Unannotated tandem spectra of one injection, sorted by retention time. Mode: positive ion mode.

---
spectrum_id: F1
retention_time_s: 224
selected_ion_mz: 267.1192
x: [95.0799,95.0861,95.0923,98.9961,99.0024,99.0087,102.1165,102.1229,102.1294,102.1358,103.1330,109.0923,123.0790,123.0861]
h: [351,491,438,623,842,482,465,991,1000,500,377,324,342,377]

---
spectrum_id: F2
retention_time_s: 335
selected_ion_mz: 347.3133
x: [97.0594,97.0657,109.0591,109.0658,109.0724,137.0826,137.0900,137.0974,137.1049,138.0957,138.1031,149.0905,149.0982,194.0910]
h: [531,508,539,615,516,492,992,1000,492,485,584,577,469,446]

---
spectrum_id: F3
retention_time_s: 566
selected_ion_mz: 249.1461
x: [95.0800,95.0862,95.0923,97.0219,97.0281,97.0594,97.0657,137.0528,137.0603,141.0820,141.0895,141.0971,165.1254,181.1147]
h: [790,877,640,719,684,1000,886,631,816,649,816,631,605,623]

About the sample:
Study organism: Fungi
Acquired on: micrOTOF
Preparation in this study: Crude extracts of fungal pure cultures analysed by UPLC-HR-ESI-MS/MS on a micrOTOF instrument.
Method: UPLC-HR-ESI-MS/MS micrOTOF
Material: crude extract of pure culture
Setting: root endosphere of plants, Europe
Title: Metabolomics-based chemotaxonomy of root endophytic fungi - UPLC-HR-ESI-MS/MS dataset
